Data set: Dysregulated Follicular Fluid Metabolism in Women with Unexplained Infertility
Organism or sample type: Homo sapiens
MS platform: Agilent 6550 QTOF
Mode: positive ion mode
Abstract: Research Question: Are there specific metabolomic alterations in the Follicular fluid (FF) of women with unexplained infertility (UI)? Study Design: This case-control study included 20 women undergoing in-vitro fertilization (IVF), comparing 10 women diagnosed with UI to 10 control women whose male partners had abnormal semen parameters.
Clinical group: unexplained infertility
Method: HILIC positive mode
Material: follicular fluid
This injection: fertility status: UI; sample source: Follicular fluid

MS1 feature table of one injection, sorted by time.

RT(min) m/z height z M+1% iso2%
7.73 219.084 3.9e3 - - -
7.73 267.126 3.4e3 - - -
7.73 188.090 3.2e3 - - -
7.73 294.151 3.2e3 - - -
7.73 326.125 3.0e3 - - -
7.73 152.116 2.9e3 - - -
7.73 217.102 2.1e3 - - -
7.73 468.134 2.1e3 - - -
7.79 114.101 7.0e3 - - -
7.79 128.117 5.1e3 - - -
7.79 241.126 3.3e3 - - -
7.79 473.261 3.3e3 - - -
7.79 184.106 3.0e3 - - -
7.79 538.534 2.7e3 - - -
7.79 242.125 2.5e3 - - -
7.79 566.565 2.5e3 - - -
7.79 549.297 2.3e3 - - -
7.85 234.076 8.0e3 - - -
7.85 309.179 6.2e3 - - -
7.85 251.078 4.2e3 - - -
7.85 311.196 3.7e3 - - -
7.85 537.389 3.7e3 - - -
7.92 225.085 7.2e3 - - -
7.92 208.059 5.3e3 - - -
7.92 238.066 2.9e3 - - -
7.92 504.247 2.6e3 - - -
7.92 587.334 2.4e3 - - -
7.92 481.276 2.1e3 - - -
7.92 308.196 2.0e3 - - -
7.98 527.154 8.1e3 - - -
7.98 109.075 2.7e3 - - -
7.98 334.139 2.6e3 - - -
8.03 272.256 2.8e3 - - -
8.03 128.070 2.6e3 - - -
8.03 258.276 2.4e3 - - -
8.03 127.071 2.4e3 - - -
8.03 539.317 2.2e3 - - -
8.03 408.258 2.1e3 - - -
8.10 242.099 8.1e3 - - -
8.10 537.530 7.1e3 - - -
